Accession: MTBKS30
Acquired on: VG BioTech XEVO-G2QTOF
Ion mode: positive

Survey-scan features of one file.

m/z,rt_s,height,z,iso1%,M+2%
163.938,6,1.8e2,-,-,-
171.996,6,1.2e2,-,-,-
118.943,6,2.8e2,-,-,-
139.961,7,2.3e2,-,-,-
145.954,7,1.4e2,-,-,-
163.941,8,3.6e2,-,-,-
143.956,8,3.2e2,-,-,-
149.932,8,1.2e2,-,-,-
142.963,9,1.6e2,-,-,-
199.987,9,1.3e2,-,-,-
182.959,9,1.2e2,-,-,-
117.933,10,2.1e2,-,-,-
159.963,12,2.1e2,-,-,-
156.967,12,1.7e2,-,-,-
96.962,12,1.7e2,-,-,-
139.966,12,1.7e2,-,-,-
171.994,13,1.6e2,-,-,-
117.932,13,1.3e2,-,-,-
135.947,13,2.8e2,-,-,-
184.989,13,1.6e2,-,-,-
154.965,13,1.1e2,-,-,-
113.965,14,3.0e2,-,-,-
163.941,14,2.5e2,-,-,-
163.935,14,1.7e2,-,-,-
142.960,14,1.6e2,-,-,-
143.959,14,2.8e2,-,-,-
97.969,15,2.2e2,-,-,-
139.962,15,1.8e2,-,-,-
117.934,16,2.0e2,-,-,-
154.966,16,1.2e2,-,-,-
184.990,17,1.9e2,-,-,-
145.956,17,1.2e2,-,-,-
140.994,17,1.1e2,-,-,-
163.938,19,1.9e2,-,-,-
139.958,19,1.4e2,-,-,-
158.006,19,1.2e2,-,-,-
145.952,19,1.2e2,-,-,-
182.986,19,3.9e2,-,-,-
159.971,19,3.0e2,-,-,-
107.950,19,2.5e2,-,-,-
171.990,19,1.5e2,-,-,-
184.984,19,2.7e2,-,-,-
142.961,19,1.9e2,-,-,-
171.992,22,1.5e2,-,-,-
145.928,23,2.0e2,-,-,-
139.958,23,1.2e2,-,-,-
143.957,23,2.8e2,-,-,-
159.968,23,2.3e2,-,-,-
117.935,23,1.8e2,-,-,-
128.954,24,3.7e2,-,-,-
156.964,25,1.1e2,-,-,-
186.950,26,2.2e2,-,-,-
169.979,26,1.3e2,-,-,-
171.994,26,1.5e2,-,-,-
145.929,26,2.6e2,-,-,-
135.946,27,3.6e2,-,-,-
163.940,27,3.1e2,-,-,-
111.019,27,1.2e2,-,-,-
159.964,27,3.2e2,-,-,-
182.983,28,3.3e2,-,-,-
145.958,28,1.8e2,-,-,-
156.967,28,1.8e2,-,-,-
113.964,28,2.8e2,-,-,-
142.958,28,1.6e2,-,-,-
147.934,28,1.3e2,-,-,-
97.970,28,1.3e2,-,-,-
117.935,29,2.0e2,-,-,-
142.960,29,1.6e2,-,-,-
96.963,30,1.2e2,-,-,-
184.987,31,1.8e2,-,-,-
96.961,31,2.1e2,-,-,-
184.981,32,1.7e2,-,-,-
140.996,32,1.2e2,-,-,-
143.958,32,2.9e2,-,-,-
118.945,32,2.2e2,-,-,-
163.942,33,2.0e2,-,-,-
145.933,33,1.8e2,-,-,-
159.967,33,2.6e2,-,-,-
154.966,33,1.2e2,-,-,-
159.960,34,2.3e2,-,-,-
117.936,35,2.4e2,-,-,-
113.960,35,2.4e2,-,-,-
97.968,35,1.6e2,-,-,-
158.001,35,1.2e2,-,-,-
163.940,35,2.2e2,-,-,-
113.963,35,2.2e2,-,-,-
169.975,35,1.2e2,-,-,-
156.964,35,1.7e2,-,-,-
159.972,35,1.2e2,-,-,-
142.955,35,1.1e2,-,-,-
143.963,36,1.7e2,-,-,-
186.950,36,2.9e2,-,-,-
182.964,36,1.1e2,-,-,-
107.950,37,1.8e2,-,-,-
159.962,38,3.0e2,-,-,-
145.930,38,1.9e2,-,-,-
184.984,39,1.8e2,-,-,-
96.961,40,1.4e2,-,-,-
113.964,41,2.1e2,-,-,-
182.987,41,4.0e2,-,-,-
97.970,41,1.4e2,-,-,-
231.920,43,1.3e2,-,-,-
95.043,45,1.2e2,-,-,-
158.009,46,3.2e2,-,-,-
189.158,49,2.9e2,-,-,-
410.987,51,4.1e2,-,-,-
491.171,56,1.8e2,-,-,-
291.048,56,1.5e2,-,-,-
70.065,57,3.5e2,-,-,-
186.074,57,3.3e2,-,-,-
171.029,57,3.0e2,-,-,-
370.080,57,2.9e2,-,-,-
174.080,57,2.7e2,-,-,-
124.035,57,2.1e2,-,-,-
248.067,57,2.0e2,-,-,-
384.090,57,1.9e2,-,-,-
168.065,57,1.8e2,-,-,-
159.027,57,1.7e2,-,-,-
656.069,57,1.6e2,-,-,-
351.068,57,1.5e2,-,-,-
414.046,58,4.0e2,-,-,-
148.097,58,3.1e2,-,-,-
664.122,58,3.1e2,-,-,-
150.078,58,3.0e2,-,-,-
198.151,58,2.7e2,-,-,-
161.091,58,2.6e2,-,-,-
173.017,58,2.5e2,-,-,-
186.999,58,2.4e2,-,-,-
174.111,58,2.4e2,-,-,-
441.096,58,2.1e2,-,-,-
306.000,58,2.1e2,-,-,-
190.105,58,2.0e2,-,-,-
133.049,58,1.8e2,-,-,-
117.054,58,1.3e2,-,-,-
805.183,59,2.4e2,-,-,-
143.122,59,2.4e2,-,-,-
333.062,59,2.1e2,-,-,-
128.036,59,2.0e2,-,-,-
486.030,59,1.9e2,-,-,-
739.166,59,1.7e2,-,-,-
307.035,59,1.4e2,-,-,-
158.081,59,1.2e2,-,-,-
182.078,59,1.2e2,-,-,-
162.022,60,3.9e2,-,-,-
233.058,60,3.8e2,-,-,-
354.105,60,3.2e2,-,-,-
72.081,60,3.2e2,-,-,-
306.013,60,1.9e2,-,-,-
203.057,60,1.7e2,-,-,-
531.063,60,1.6e2,-,-,-
397.028,60,1.2e2,-,-,-
495.015,61,4.1e2,-,-,-
161.045,63,3.4e2,-,-,-
291.022,63,2.9e2,-,-,-
101.023,63,2.8e2,-,-,-
324.009,63,1.7e2,-,-,-
463.070,63,1.2e2,-,-,-
285.916,64,1.4e2,-,-,-
286.916,64,2.8e2,-,-,-
143.036,65,4.0e2,-,-,-
202.954,65,2.1e2,-,-,-
172.060,65,1.9e2,-,-,-
177.956,65,1.9e2,-,-,-
102.092,65,1.6e2,-,-,-
215.976,65,1.1e2,-,-,-
393.983,65,2.9e2,-,-,-
284.137,65,2.0e2,-,-,-
187.002,65,1.4e2,-,-,-
186.113,65,1.3e2,-,-,-
172.983,65,1.1e2,-,-,-
405.008,66,2.8e2,-,-,-
193.073,66,1.4e2,-,-,-
349.992,66,1.4e2,-,-,-
89.023,66,4.1e2,-,-,-
150.078,66,3.7e2,-,-,-
334.962,66,1.4e2,-,-,-
310.096,67,1.4e2,-,-,-
118.090,67,3.6e2,-,-,-
123.011,67,1.7e2,-,-,-
231.963,67,1.3e2,-,-,-
148.056,67,1.3e2,-,-,-
159.943,67,1.3e2,-,-,-
279.030,67,1.3e2,-,-,-
72.080,67,1.2e2,-,-,-
71.013,67,1.2e2,-,-,-
230.996,68,2.4e2,-,-,-
382.015,68,1.2e2,-,-,-
286.911,68,3.4e2,-,-,-
139.039,68,2.2e2,-,-,-
393.993,68,1.3e2,-,-,-
98.986,68,3.3e2,-,-,-
277.026,68,2.6e2,-,-,-
161.041,68,1.6e2,-,-,-
85.027,68,1.5e2,-,-,-
161.048,68,2.5e2,-,-,-
171.027,68,2.0e2,-,-,-
324.968,68,1.4e2,-,-,-
251.067,69,1.3e2,-,-,-
113.963,69,2.0e2,-,-,-
130.966,69,1.6e2,-,-,-
206.954,69,1.5e2,-,-,-
147.032,69,1.7e2,-,-,-
132.142,69,1.4e2,-,-,-
162.022,70,1.7e2,-,-,-
130.120,70,1.7e2,-,-,-
291.950,70,1.8e2,-,-,-
113.023,70,1.3e2,-,-,-
158.961,70,3.5e2,-,-,-
128.951,70,3.0e2,-,-,-
202.950,70,2.9e2,-,-,-
247.042,70,1.4e2,-,-,-
72.081,72,2.2e2,-,-,-
380.979,72,1.4e2,-,-,-
202.954,72,2.8e2,-,-,-
379.966,72,2.7e2,-,-,-
158.015,72,2.6e2,-,-,-
127.041,72,2.5e2,-,-,-
128.073,72,2.0e2,-,-,-
124.039,73,3.7e2,-,-,-
142.084,73,1.4e2,-,-,-
162.077,73,1.3e2,-,-,-
133.050,73,1.2e2,-,-,-
426.003,73,1.2e2,-,-,-
128.069,74,2.9e2,-,-,-
186.116,74,1.7e2,-,-,-
127.037,74,1.6e2,-,-,-
439.969,74,1.3e2,-,-,-
130.086,75,3.5e2,-,-,-
335.938,75,3.5e2,-,-,-
148.033,75,1.6e2,-,-,-
215.015,76,3.4e2,-,-,-
204.020,76,1.8e2,-,-,-
264.962,76,1.3e2,-,-,-
409.026,77,2.4e2,-,-,-
176.091,77,1.9e2,-,-,-
187.984,77,1.8e2,-,-,-
172.054,77,1.4e2,-,-,-
189.123,77,1.3e2,-,-,-
451.987,78,2.9e2,-,-,-
435.982,78,2.3e2,-,-,-
395.989,78,2.0e2,-,-,-
212.012,78,1.5e2,-,-,-
407.024,80,3.2e2,-,-,-
87.007,80,2.2e2,-,-,-
202.957,80,1.9e2,-,-,-
68.993,80,1.3e2,-,-,-
141.958,81,3.9e2,-,-,-
116.071,81,2.1e2,-,-,-
114.972,82,1.2e2,-,-,-
189.036,83,1.8e2,-,-,-
149.032,83,1.2e2,-,-,-
335.076,84,1.8e2,-,-,-
291.953,85,3.7e2,-,-,-
423.020,85,1.2e2,-,-,-
439.978,86,3.4e2,-,-,-
137.058,86,2.9e2,-,-,-
172.095,86,2.9e2,-,-,-
682.908,86,1.7e2,-,-,-
308.026,86,1.5e2,-,-,-
113.964,86,1.2e2,-,-,-
144.100,88,3.3e2,-,-,-
442.983,88,1.5e2,-,-,-
198.143,88,1.5e2,-,-,-
291.948,89,3.2e2,-,-,-
68.998,89,2.3e2,-,-,-
144.103,89,2.2e2,-,-,-
158.022,89,1.9e2,-,-,-
347.978,90,3.3e2,-,-,-
148.057,90,3.3e2,-,-,-
391.990,90,2.5e2,-,-,-
232.987,90,2.3e2,-,-,-
123.055,90,1.6e2,-,-,-
187.941,90,1.4e2,-,-,-
263.006,90,1.1e2,-,-,-
287.968,91,2.0e2,-,-,-
435.978,91,1.9e2,-,-,-
162.076,91,1.7e2,-,-,-
204.019,91,1.7e2,-,-,-
210.057,91,1.6e2,-,-,-
172.011,92,2.0e2,-,-,-
442.988,92,1.5e2,-,-,-
143.948,92,1.2e2,-,-,-
291.952,92,3.1e2,-,-,-
148.062,92,2.9e2,-,-,-
201.952,92,2.2e2,-,-,-
287.983,93,1.9e2,-,-,-
164.074,95,1.7e2,-,-,-
127.040,95,1.4e2,-,-,-
223.065,95,1.3e2,-,-,-
189.037,96,1.4e2,-,-,-
256.130,96,1.1e2,-,-,-
381.085,96,2.1e2,-,-,-
160.110,96,1.7e2,-,-,-
123.057,96,1.6e2,-,-,-
188.092,96,3.2e2,-,-,-
332.561,96,2.0e2,-,-,-
263.960,97,3.2e2,-,-,-
230.997,97,2.7e2,-,-,-
172.063,97,1.7e2,-,-,-
165.057,97,2.1e2,-,-,-
242.069,97,1.7e2,-,-,-
202.959,97,1.5e2,-,-,-
153.130,97,1.5e2,-,-,-
113.962,97,1.3e2,-,-,-
160.094,97,1.7e2,-,-,-
182.085,98,4.0e2,-,-,-
127.037,99,1.4e2,-,-,-
437.983,99,2.8e2,-,-,-
172.060,99,2.4e2,-,-,-
335.938,99,3.1e2,-,-,-
115.039,99,2.3e2,-,-,-
130.021,99,1.5e2,-,-,-
189.040,99,2.3e2,-,-,-
277.027,100,1.5e2,-,-,-
190.071,100,2.3e2,-,-,-
114.054,100,1.9e2,-,-,-
143.957,100,1.7e2,-,-,-
344.090,100,2.7e2,-,-,-
96.960,100,1.2e2,-,-,-
128.948,101,3.0e2,-,-,-
186.957,101,1.2e2,-,-,-
202.955,101,3.4e2,-,-,-
215.008,101,1.2e2,-,-,-
98.981,101,1.6e2,-,-,-
153.042,101,1.5e2,-,-,-
242.983,101,1.5e2,-,-,-
184.986,101,1.2e2,-,-,-
113.967,102,1.2e2,-,-,-
176.092,102,1.1e2,-,-,-
201.954,102,3.5e2,-,-,-
111.005,102,3.2e2,-,-,-
230.989,102,2.3e2,-,-,-
123.053,102,1.8e2,-,-,-
143.962,102,1.2e2,-,-,-
147.935,102,1.3e2,-,-,-
202.947,103,2.9e2,-,-,-
147.027,103,2.6e2,-,-,-
335.944,103,2.2e2,-,-,-
381.080,103,1.6e2,-,-,-
130.967,103,3.3e2,-,-,-
172.058,103,2.9e2,-,-,-
291.954,103,2.5e2,-,-,-
186.957,103,2.0e2,-,-,-
186.113,103,1.8e2,-,-,-
277.033,103,1.8e2,-,-,-
227.102,103,1.2e2,-,-,-
190.071,103,3.5e2,-,-,-
332.131,103,2.7e2,-,-,-
153.126,103,1.3e2,-,-,-
229.161,103,1.2e2,-,-,-
148.058,103,2.3e2,-,-,-
143.957,103,1.6e2,-,-,-
200.170,103,1.4e2,-,-,-
143.033,103,1.2e2,-,-,-
128.951,105,2.7e2,-,-,-
229.151,105,1.4e2,-,-,-
289.985,105,1.2e2,-,-,-
308.097,105,2.4e2,-,-,-
160.099,105,1.7e2,-,-,-
183.085,105,3.4e2,-,-,-
198.147,105,3.1e2,-,-,-
277.070,105,3.1e2,-,-,-
170.068,105,1.6e2,-,-,-
230.986,106,2.1e2,-,-,-
142.125,106,2.1e2,-,-,-
213.975,106,1.4e2,-,-,-
184.979,106,1.3e2,-,-,-
245.978,106,1.3e2,-,-,-
407.999,106,1.2e2,-,-,-
251.138,106,3.7e2,-,-,-
308.090,106,3.2e2,-,-,-
289.977,106,2.3e2,-,-,-
319.981,106,2.3e2,-,-,-
110.009,106,1.1e2,-,-,-
242.069,107,2.7e2,-,-,-
189.953,107,1.8e2,-,-,-
123.044,107,1.3e2,-,-,-
132.140,107,1.2e2,-,-,-
226.071,107,1.1e2,-,-,-
158.116,107,1.1e2,-,-,-
307.584,107,1.1e2,-,-,-
183.081,107,3.4e2,-,-,-
166.065,107,2.1e2,-,-,-
147.045,107,1.7e2,-,-,-
213.983,107,1.4e2,-,-,-
127.037,107,1.3e2,-,-,-
200.167,107,1.6e2,-,-,-
175.086,108,2.4e2,-,-,-
241.120,108,1.2e2,-,-,-
176.093,109,3.7e2,-,-,-
241.161,109,2.0e2,-,-,-
251.142,109,1.6e2,-,-,-
307.076,109,3.7e2,-,-,-
247.126,109,1.9e2,-,-,-
201.957,109,1.4e2,-,-,-
202.952,109,4.1e2,-,-,-
138.090,109,3.4e2,-,-,-
130.085,109,1.6e2,-,-,-
310.060,109,1.6e2,-,-,-
242.156,110,1.6e2,-,-,-
